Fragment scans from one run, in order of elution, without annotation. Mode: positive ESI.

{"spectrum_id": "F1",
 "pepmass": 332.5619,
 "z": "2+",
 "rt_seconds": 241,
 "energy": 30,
 "moz": [97.0289, 123.0552, 124.0592, 136.0618, 232.0832, 348.0691],
 "intensity": [182, 1000, 68, 905, 43, 62]}

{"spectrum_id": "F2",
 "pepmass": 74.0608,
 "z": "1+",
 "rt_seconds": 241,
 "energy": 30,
 "moz": [50.4164, 55.9351, 56.0504, 56.9657, 57.0343, 57.0708, 58.0295, 61.1546, 74.0606],
 "intensity": [23, 22, 179, 406, 251, 20, 50, 27, 1000]}

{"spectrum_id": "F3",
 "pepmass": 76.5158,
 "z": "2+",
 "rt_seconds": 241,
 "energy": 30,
 "moz": [56.9658, 58.0297, 67.5108, 76.5162],
 "intensity": [1000, 122, 103, 206]}

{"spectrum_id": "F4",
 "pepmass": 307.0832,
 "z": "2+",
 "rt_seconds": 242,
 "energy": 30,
 "moz": [76.0401, 84.0451, 130.0502, 131.0454, 162.0223, 177.0326, 179.0488, 231.0433, 235.0199, 243.0422],
 "intensity": [194, 1000, 722, 42, 43, 269, 160, 341, 149, 54]}

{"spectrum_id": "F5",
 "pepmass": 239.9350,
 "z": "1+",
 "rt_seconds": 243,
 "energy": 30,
 "moz": [50.9991, 54.0658, 155.9744, 188.9240, 211.9410],
 "intensity": [154, 156, 205, 404, 1000]}

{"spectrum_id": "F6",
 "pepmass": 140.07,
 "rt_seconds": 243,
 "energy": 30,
 "moz": [74.0971, 80.9459, 84.9604, 98.9558, 102.9708, 114.0892, 115.9705, 116.9665, 117.9661, 140.0684],
 "intensity": [508, 168, 364, 46, 73, 81, 40, 1000, 69, 900]}

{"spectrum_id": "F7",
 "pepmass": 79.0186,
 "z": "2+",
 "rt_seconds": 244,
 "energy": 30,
 "moz": [56.9657, 67.5106, 76.5159, 85.5211],
 "intensity": [1000, 230, 398, 85]}

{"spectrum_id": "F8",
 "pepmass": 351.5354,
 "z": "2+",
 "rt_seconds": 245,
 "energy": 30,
 "moz": [57.8355, 64.3388, 69.6553, 79.8151, 83.3378, 109.2933, 123.0557, 136.0619, 138.5308, 150.7563, 162.0582, 209.8051, 213.8372, 221.0968, 262.0523, 483.9955, 592.1927],
 "intensity": [59, 71, 60, 56, 63, 58, 1000, 73, 87, 60, 58, 90, 71, 61, 59, 80, 64]}

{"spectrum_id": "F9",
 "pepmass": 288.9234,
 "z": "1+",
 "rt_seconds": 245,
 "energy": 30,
 "moz": [90.9773, 268.8835, 270.9183, 288.9276],
 "intensity": [1000, 90, 102, 488]}

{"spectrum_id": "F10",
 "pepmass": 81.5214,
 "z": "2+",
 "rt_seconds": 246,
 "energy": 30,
 "moz": [53.0395, 56.9658, 60.9586, 67.5108, 69.5073, 76.5160, 78.5127, 84.9606],
 "intensity": [101, 1000, 245, 250, 56, 357, 125, 41]}

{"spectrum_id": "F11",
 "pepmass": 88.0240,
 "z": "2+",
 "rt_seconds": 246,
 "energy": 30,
 "moz": [56.9657, 67.5105, 70.0658, 76.5158, 79.0184, 85.5209, 88.0238],
 "intensity": [1000, 233, 66, 455, 73, 118, 159]}

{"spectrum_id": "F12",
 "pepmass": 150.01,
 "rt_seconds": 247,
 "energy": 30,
 "moz": [84.9604, 99.0037, 102.9707, 105.0036, 120.9810, 122.0195, 123.0141, 125.9612],
 "intensity": [1000, 155, 286, 55, 142, 463, 41, 89]}

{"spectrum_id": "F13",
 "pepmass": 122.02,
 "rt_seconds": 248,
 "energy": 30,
 "moz": [56.9657, 84.9604, 97.0082, 102.9707, 105.0037, 122.0195],
 "intensity": [96, 1000, 57, 283, 98, 260]}

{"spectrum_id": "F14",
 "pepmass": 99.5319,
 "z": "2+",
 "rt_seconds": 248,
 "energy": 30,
 "moz": [55.0188, 56.9657, 57.0458, 58.5053, 60.9874, 67.5107, 71.0500, 72.0451, 76.5160, 78.9980, 79.0187, 82.0296, 83.0135, 85.5210, 88.0240, 97.0083, 97.0291, 116.9949],
 "intensity": [46, 981, 58, 46, 55, 355, 93, 133, 547, 130, 272, 41, 79, 110, 401, 1000, 48, 70]}

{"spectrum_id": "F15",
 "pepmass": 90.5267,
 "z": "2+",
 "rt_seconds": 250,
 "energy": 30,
 "moz": [56.9658, 67.5107, 76.5160, 79.0187, 85.5212, 88.0241],
 "intensity": [1000, 255, 480, 82, 107, 158]}

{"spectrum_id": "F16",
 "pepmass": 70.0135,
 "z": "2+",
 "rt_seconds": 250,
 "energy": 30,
 "moz": [56.9658, 57.7822, 67.5108, 76.5162, 79.7859, 80.9868],
 "intensity": [1000, 59, 351, 409, 59, 62]}

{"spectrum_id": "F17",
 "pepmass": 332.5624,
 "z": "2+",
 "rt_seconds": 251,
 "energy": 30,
 "moz": [97.0290, 123.0552, 136.0619, 348.0685],
 "intensity": [171, 1000, 836, 68]}

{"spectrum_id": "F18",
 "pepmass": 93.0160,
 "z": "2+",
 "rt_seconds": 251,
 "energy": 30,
 "moz": [56.9657, 58.8939, 60.9585, 67.5107, 69.5072, 73.9744, 76.5161, 78.5126, 84.9602, 87.5176, 91.0110, 95.0498, 102.9709, 120.9810],
 "intensity": [1000, 40, 499, 45, 187, 41, 100, 281, 499, 45, 51, 230, 175, 43]}

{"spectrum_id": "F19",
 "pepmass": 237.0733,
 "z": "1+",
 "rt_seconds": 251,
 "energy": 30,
 "moz": [84.9603, 90.9769, 130.0659, 190.9631, 213.9227, 213.9415],
 "intensity": [392, 658, 281, 424, 331, 1000]}

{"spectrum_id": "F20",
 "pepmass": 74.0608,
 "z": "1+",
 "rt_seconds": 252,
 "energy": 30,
 "moz": [55.0550, 56.0505, 56.9432, 56.9657, 57.0344, 57.0706, 58.0296, 63.3329, 68.4551, 74.0608],
 "intensity": [23, 213, 21, 494, 227, 36, 80, 21, 21, 1000]}

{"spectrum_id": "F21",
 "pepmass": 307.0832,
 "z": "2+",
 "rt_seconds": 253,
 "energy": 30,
 "moz": [76.0402, 84.0451, 130.0502, 131.0456, 140.0168, 162.0225, 177.0334, 179.0487, 231.0433, 233.0596, 235.0216, 243.0451, 257.0774, 355.0761],
 "intensity": [190, 1000, 730, 61, 71, 61, 257, 184, 309, 53, 125, 73, 79, 62]}

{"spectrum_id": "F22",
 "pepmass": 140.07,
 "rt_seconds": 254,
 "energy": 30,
 "moz": [74.0971, 80.9459, 84.9604, 98.9562, 102.9706, 114.0893, 116.9665, 117.9664, 140.0684],
 "intensity": [474, 174, 312, 61, 68, 88, 1000, 68, 866]}

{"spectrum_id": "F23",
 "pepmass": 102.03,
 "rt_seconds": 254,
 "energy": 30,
 "moz": [56.9657, 60.0452, 84.9604],
 "intensity": [374, 65, 1000]}

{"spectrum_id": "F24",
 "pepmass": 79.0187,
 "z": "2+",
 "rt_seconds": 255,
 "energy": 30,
 "moz": [56.9658, 67.5106, 76.5159, 85.5210],
 "intensity": [1000, 244, 428, 93]}

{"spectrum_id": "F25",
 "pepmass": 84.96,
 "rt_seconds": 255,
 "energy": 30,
 "moz": [56.9658, 57.0344, 71.9528, 84.9605],
 "intensity": [1000, 42, 82, 483]}

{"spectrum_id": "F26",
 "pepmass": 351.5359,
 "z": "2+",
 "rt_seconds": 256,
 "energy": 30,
 "moz": [52.4014, 85.9134, 90.9775, 91.5471, 123.0562, 130.0619, 137.9209, 143.1583, 171.6370, 197.8622, 414.2403, 445.0653, 623.2808],
 "intensity": [85, 98, 102, 90, 1000, 114, 90, 91, 96, 97, 102, 99, 120]}

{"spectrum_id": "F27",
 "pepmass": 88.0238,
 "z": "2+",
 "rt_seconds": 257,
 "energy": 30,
 "moz": [56.9656, 67.5105, 70.0658, 76.5157, 79.0184, 85.5208, 88.0237],
 "intensity": [1000, 242, 52, 479, 58, 120, 140]}

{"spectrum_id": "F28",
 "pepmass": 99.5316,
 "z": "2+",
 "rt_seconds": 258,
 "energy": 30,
 "moz": [55.0187, 56.9657, 57.0456, 58.5055, 67.5107, 71.0500, 72.0451, 76.5160, 78.9980, 79.0187, 83.0135, 85.5211, 88.0240, 97.0083, 97.0292, 116.9953],
 "intensity": [50, 992, 52, 42, 271, 108, 150, 533, 143, 273, 56, 144, 575, 1000, 109, 88]}

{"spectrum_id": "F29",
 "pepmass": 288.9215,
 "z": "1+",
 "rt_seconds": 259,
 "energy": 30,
 "moz": [53.6102, 65.6923, 66.2133, 75.4101, 90.9775, 99.2406, 249.9977, 255.6531, 269.6374],
 "intensity": [105, 98, 103, 117, 1000, 113, 113, 128, 118]}

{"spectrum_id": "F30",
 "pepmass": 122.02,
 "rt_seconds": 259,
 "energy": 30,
 "moz": [56.9658, 84.9605, 97.0082, 102.9711, 105.0038, 122.0196],
 "intensity": [114, 1000, 75, 318, 110, 288]}

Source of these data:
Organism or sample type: Zea mays
Instrument: Thermo Q Exactive Orbitrap
Study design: Maize plants were grown under different temperature regimes (normal, hot day, hot day and hot night). Developing kernels were sampled at several days after pollination.
Method: positive mode
Material: Maize kernel
Time: 16 days after pollination
Treatment: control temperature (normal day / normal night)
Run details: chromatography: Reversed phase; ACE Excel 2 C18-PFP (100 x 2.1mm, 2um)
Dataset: 2014 Biotron Experiment Metabolites
